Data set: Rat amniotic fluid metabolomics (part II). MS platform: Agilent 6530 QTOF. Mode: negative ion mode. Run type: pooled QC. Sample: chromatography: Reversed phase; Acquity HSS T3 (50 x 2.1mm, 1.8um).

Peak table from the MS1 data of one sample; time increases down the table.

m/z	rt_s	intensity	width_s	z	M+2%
411.349	1403	2.1e3	3	-	-
479.410	1403	2.6e3	8	1	-
665.450	1403	2.5e3	15	1	-
676.405	1403	1.7e3	8	-	-
551.463	1404	5.2e3	4	1	-
555.462	1404	4.1e3	8	1	-
738.508	1404	3.2e3	9	1	-
678.407	1404	1.5e3	16	-	-
583.377	1404	7.9e3	3	1	44
826.558	1404	2.5e3	13	-	-
972.516	1404	2.1e3	10	-	-
677.403	1404	1.8e3	15	-	-
911.549	1405	2.5e3	12	-	-
529.426	1405	6.7e3	14	-	-
705.518	1405	3.3e3	3	1	-
587.415	1405	2.0e3	4	1	-
904.600	1406	5.9e3	4	1	18
894.573	1406	5.6e3	4	1	47
519.406	1406	2.9e3	4	1	-
859.570	1406	1.7e3	5	-	-
990.544	1406	1.5e3	4	1	-
605.406	1407	6.6e3	3	1	21
433.370	1407	2.8e3	4	1	-
561.381	1407	2.6e3	3	1	-
619.301	1407	1.8e3	4	-	-
597.456	1407	3.0e3	10	-	-
641.454	1407	2.8e3	5	1	44
702.419	1407	2.2e3	16	-	-
651.478	1407	1.8e3	3	-	-
325.310	1407	1.7e3	3	-	-
673.389	1407	1.6e3	8	-	-
627.406	1408	3.1e3	4	-	-
569.472	1408	1.6e3	6	1	-
637.432	1408	2.9e3	4	1	36
567.462	1408	1.5e3	6	1	-
828.574	1409	3.1e3	7	1	-
164.926	1409	2.8e3	28	-	-
748.515	1409	1.5e3	4	1	55
827.562	1409	1.5e3	12	-	-
706.501	1409	3.1e3	3	-	-
102.937	1409	2.8e3	20	-	-
248.964	1409	2.6e3	52	-	-
716.528	1409	2.0e3	4	-	-
802.485	1409	1.9e3	2	1	-
591.463	1410	3.5e3	8	1	-
530.430	1410	2.6e3	15	-	-
863.575	1410	2.5e3	3	1	-
101.024	1410	2.0e3	29	-	-
227.201	1410	1.9e3	15	-	-
852.573	1410	1.8e3	8	1	-
683.445	1410	1.5e3	4	-	-
255.233	1411	7.5e3	22	-	-
595.486	1411	1.9e3	6	1	-
138.895	1411	1.7e3	15	-	-
761.544	1411	3.1e3	4	-	-
731.534	1411	2.6e3	4	1	-
762.535	1411	1.8e3	4	1	-
159.947	1411	1.6e3	21	-	-
766.533	1411	1.6e3	4	1	-
555.441	1412	8.9e3	10	1	-
437.364	1412	6.8e3	4	1	-
982.560	1412	2.3e3	3	1	28
758.533	1412	2.3e3	3	1	-
904.550	1412	1.9e3	4	1	48
497.342	1412	1.9e3	3	-	-
610.446	1412	1.7e3	2	-	-
836.557	1412	7.5e3	4	1	44
914.575	1412	6.9e3	4	1	18
505.426	1412	4.2e3	9	1	-
854.591	1412	2.9e3	11	1	-
976.546	1412	2.8e3	4	1	32
593.476	1412	2.5e3	21	1	-
589.434	1412	2.1e3	3	1	-
932.535	1412	1.5e3	4	1	38
778.565	1413	1.6e3	3	1	-
768.537	1413	1.5e3	4	1	-
256.236	1413	1.4e3	21	-	-
102.936	1413	2.9e3	9	-	-
171.138	1413	1.5e3	14	-	-
325.310	1414	1.8e3	3	-	-
542.432	1414	1.7e3	3	-	-
894.584	1414	6.0e3	6	1	-
636.459	1414	2.9e3	4	1	-
552.468	1414	2.5e3	6	-	-
607.425	1414	2.4e3	3	1	-
425.362	1414	2.0e3	3	1	-
732.523	1415	3.6e3	4	1	37
459.226	1415	3.5e3	3	1	42
619.417	1415	1.8e3	3	1	-
481.421	1415	1.4e3	9	-	-
742.546	1415	7.1e3	3	1	-
484.250	1415	4.8e3	3	1	-
860.556	1415	2.6e3	7	-	-
440.223	1415	1.9e3	3	-	-
651.483	1416	3.6e3	4	1	-
379.275	1416	3.3e3	4	1	-
766.535	1416	2.6e3	4	-	-
783.536	1416	2.4e3	4	-	-
985.471	1416	1.8e3	5	1	24
725.497	1416	1.7e3	4	1	-
764.526	1416	5.2e3	5	1	-
805.483	1416	4.1e3	4	-	-
917.479	1416	3.8e3	5	-	-
777.496	1416	3.3e3	4	-	-
806.513	1416	3.0e3	5	1	-
675.482	1416	2.1e3	8	-	-
778.509	1416	1.9e3	5	-	-
791.478	1416	1.6e3	4	-	-
792.533	1416	1.5e3	5	1	-
779.500	1416	1.5e3	4	1	-
849.494	1417	6.3e3	4	1	18
871.592	1417	7.0e3	10	-	-
387.326	1418	3.4e3	3	1	-
531.441	1418	3.9e3	10	1	13
938.573	1418	2.4e3	9	-	-
481.330	1419	2.3e3	5	-	-
134.892	1419	3.4e3	6	-	-
652.461	1419	1.8e3	3	-	-
194.924	1419	1.5e3	5	-	-
872.601	1420	9.2e3	4	1	14
862.558	1420	3.9e3	8	1	-
722.509	1420	3.5e3	3	1	15
704.436	1420	2.2e3	5	1	-
510.268	1420	1.8e3	4	-	-
702.419	1420	1.7e3	3	1	-
583.352	1420	1.8e3	10	1	-
730.546	1421	3.9e3	3	1	-
782.535	1421	4.3e3	4	-	-
943.496	1421	3.7e3	6	1	18
742.539	1421	3.4e3	3	1	-
657.495	1421	3.2e3	4	1	-
803.509	1421	3.1e3	6	-	-
806.530	1421	1.6e3	7	-	-
875.508	1422	8.0e3	5	1	17
861.578	1422	7.8e3	3	-	-
701.499	1422	6.7e3	4	1	-
831.496	1422	4.7e3	5	1	26
727.514	1422	2.0e3	3	-	-
805.513	1422	1.8e3	5	-	-
899.577	1422	1.8e3	2	-	-
804.523	1422	1.8e3	7	-	-
992.559	1422	1.5e3	5	1	38
860.608	1422	1.1e4	3	-	-
896.592	1422	8.3e3	6	1	46
974.604	1422	4.0e3	4	1	-
703.512	1422	2.4e3	7	-	-
790.539	1423	6.6e3	3	1	-
881.523	1423	4.4e3	6	1	27
766.543	1423	7.8e3	5	1	21
351.326	1423	2.3e3	7	1	-
621.436	1424	9.5e3	3	1	11
698.390	1424	2.2e3	7	-	-
818.553	1424	6.3e3	4	1	18
659.383	1424	4.1e3	7	1	40
611.408	1424	3.3e3	3	1	49
714.551	1424	3.0e3	4	1	23
765.571	1424	2.9e3	4	-	-
699.388	1424	1.6e3	5	-	-
641.412	1424	1.6e3	7	-	-
750.529	1425	9.3e3	3	1	40
684.407	1425	6.8e3	8	1	-
579.445	1425	5.2e3	3	1	14
846.507	1425	2.4e3	2	1	-
595.491	1425	2.0e3	4	1	-
695.503	1425	1.8e3	6	-	-
691.473	1425	3.4e3	13	1	-
704.449	1425	2.2e3	5	1	-
749.519	1425	1.9e3	4	-	-
649.356	1425	1.7e3	5	1	73
688.448	1425	1.5e3	5	1	-
192.928	1426	3.2e3	33	-	-
310.931	1426	1.7e3	7	-	-
721.549	1426	4.5e3	4	1	-
791.524	1427	2.3e3	2	-	-
439.379	1427	7.2e3	3	1	-
822.530	1427	4.1e3	4	1	22
723.523	1428	1.1e4	4	1	41
801.536	1428	1.0e4	5	1	-
863.517	1428	4.5e3	4	1	-
869.525	1428	3.3e3	4	-	-
607.422	1428	2.6e3	4	-	-
763.558	1428	6.0e3	4	1	-
363.327	1428	5.3e3	4	1	-
931.498	1428	3.0e3	4	1	17
792.542	1428	2.4e3	5	-	-
819.503	1428	2.3e3	4	-	-
793.527	1428	1.4e3	6	-	-
771.565	1429	8.3e3	5	1	15
423.227	1429	4.1e3	16	-	-
242.943	1429	4.0e3	45	-	-
134.887	1429	3.8e3	8	-	-
163.899	1429	3.6e3	11	-	-
119.908	1429	3.0e3	11	-	-
761.538	1429	1.7e3	6	-	-
115.921	1429	1.5e3	15	-	-
839.548	1430	1.8e3	5	1	-
325.310	1430	1.6e3	3	-	-
304.913	1430	1.7e3	43	-	-
165.896	1430	1.5e3	7	-	-
866.515	1431	3.0e3	4	1	20
